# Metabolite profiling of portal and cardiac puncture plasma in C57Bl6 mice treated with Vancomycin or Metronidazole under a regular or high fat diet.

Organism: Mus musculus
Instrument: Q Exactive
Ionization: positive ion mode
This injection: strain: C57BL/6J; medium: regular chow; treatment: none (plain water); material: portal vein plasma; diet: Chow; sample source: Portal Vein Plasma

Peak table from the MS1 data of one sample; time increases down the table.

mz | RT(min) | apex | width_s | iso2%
330.224 | 1.76 | 2.1e5 | 5 | -
447.256 | 1.76 | 2.5e6 | 3 | -
378.209 | 1.76 | 2.0e6 | 3 | -
371.240 | 1.76 | 1.5e6 | 3 | -
361.183 | 1.76 | 1.3e6 | 2 | -
246.168 | 1.76 | 9.8e5 | 6 | -
375.235 | 1.76 | 7.2e5 | 3 | -
297.203 | 1.76 | 7.1e5 | 5 | -
327.214 | 1.76 | 7.0e5 | 5 | -
272.184 | 1.76 | 6.3e5 | 7 | -
306.225 | 1.76 | 5.8e5 | 3 | -
139.111 | 1.76 | 5.6e5 | 3 | -
448.184 | 1.76 | 5.5e5 | 3 | -
193.121 | 1.76 | 5.2e5 | 9 | -
235.131 | 1.76 | 3.9e5 | 4 | -
255.194 | 1.76 | 3.5e5 | 3 | -
341.230 | 1.76 | 3.3e5 | 6 | -
195.137 | 1.76 | 3.1e5 | 5 | -
286.199 | 1.76 | 2.8e5 | 5 | -
288.215 | 1.76 | 2.7e5 | 5 | -
287.220 | 1.76 | 2.6e5 | 3 | -
174.148 | 1.76 | 2.5e5 | 3 | -
169.121 | 1.76 | 2.5e5 | 7 | -
205.142 | 1.76 | 2.1e5 | 2 | -
387.235 | 1.76 | 1.9e5 | 5 | -
235.168 | 1.76 | 1.9e5 | 3 | -
218.137 | 1.77 | 2.5e6 | 5 | -
332.204 | 1.77 | 2.2e6 | 3 | -
358.219 | 1.77 | 1.4e6 | 5 | -
315.178 | 1.77 | 1.4e6 | 5 | -
304.173 | 1.77 | 1.1e6 | 5 | -
357.224 | 1.77 | 9.8e5 | 3 | -
273.204 | 1.77 | 8.4e5 | 3 | -
329.147 | 1.77 | 7.9e5 | 5 | -
325.197 | 1.77 | 6.1e5 | 4 | -
279.111 | 1.77 | 5.2e5 | 4 | -
157.121 | 1.77 | 4.9e5 | 4 | -
253.178 | 1.77 | 4.4e5 | 4 | -
216.158 | 1.77 | 4.2e5 | 4 | -
357.188 | 1.77 | 3.9e5 | 3 | -
402.208 | 1.77 | 3.2e5 | 2 | -
273.132 | 1.77 | 2.3e5 | 9 | -
170.117 | 1.77 | 2.1e5 | 2 | -
300.214 | 1.77 | 2.0e5 | 5 | -
469.238 | 1.77 | 1.4e6 | 3 | -
392.261 | 1.77 | 9.4e5 | 2 | -
364.230 | 1.77 | 7.2e5 | 4 | -
409.180 | 1.77 | 6.5e5 | 5 | -
357.261 | 1.77 | 6.3e5 | 3 | -
203.127 | 1.77 | 5.9e5 | 3 | -
295.188 | 1.77 | 5.2e5 | 3 | -
210.148 | 1.77 | 5.1e5 | 3 | -
333.188 | 1.77 | 4.7e5 | 3 | -
242.174 | 1.77 | 4.2e5 | 3 | -
263.162 | 1.77 | 2.7e5 | 5 | -
152.106 | 1.77 | 2.7e5 | 4 | -
631.234 | 1.77 | 2.6e5 | 3 | -
339.214 | 1.77 | 2.2e5 | 2 | -
307.188 | 1.77 | 2.1e5 | 5 | -
313.139 | 1.78 | 2.0e6 | 1 | -
155.106 | 1.78 | 1.7e6 | 10 | -
144.981 | 1.78 | 1.6e6 | 2 | -
232.153 | 1.78 | 1.4e6 | 5 | -
228.158 | 1.78 | 9.0e5 | 4 | -
364.194 | 1.78 | 7.1e5 | 3 | -
274.199 | 1.78 | 6.9e5 | 10 | -
642.259 | 1.78 | 6.7e5 | 4 | -
655.271 | 1.78 | 4.6e5 | 7 | -
508.205 | 1.78 | 4.1e5 | 5 | -
249.147 | 1.78 | 3.9e5 | 6 | -
124.111 | 1.78 | 3.2e5 | 4 | -
454.170 | 1.78 | 3.1e5 | 3 | -
115.075 | 1.78 | 2.9e5 | 3 | -
309.204 | 1.78 | 2.7e5 | 3 | -
101.059 | 1.78 | 2.6e5 | 5 | -
304.246 | 1.78 | 2.6e5 | 2 | -
336.199 | 1.78 | 2.6e5 | 3 | -
321.244 | 1.78 | 2.4e5 | 3 | -
376.230 | 1.78 | 2.1e5 | 4 | -
168.101 | 1.78 | 1.9e5 | 2 | -
279.193 | 1.78 | 1.9e5 | 3 | -
390.209 | 1.78 | 2.1e6 | 3 | -
276.215 | 1.78 | 1.6e6 | 4 | -
350.215 | 1.78 | 1.2e6 | 3 | -
311.182 | 1.78 | 7.9e5 | 5 | -
344.204 | 1.78 | 7.7e5 | 3 | -
423.211 | 1.78 | 4.9e5 | 2 | -
347.167 | 1.78 | 4.7e5 | 2 | -
185.128 | 1.78 | 4.5e5 | 3 | -
251.163 | 1.78 | 3.9e5 | 6 | -
350.178 | 1.78 | 3.2e5 | 3 | -
298.199 | 1.78 | 3.1e5 | 6 | -
373.219 | 1.78 | 2.9e5 | 4 | -
296.183 | 1.78 | 2.0e5 | 3 | -
318.189 | 1.79 | 1.1e6 | 4 | -
455.222 | 1.79 | 1.1e6 | 3 | -
221.152 | 1.79 | 9.3e5 | 3 | -
301.162 | 1.79 | 7.6e5 | 6 | -
185.116 | 1.79 | 7.6e5 | 7 | -
378.246 | 1.79 | 7.4e5 | 3 | -
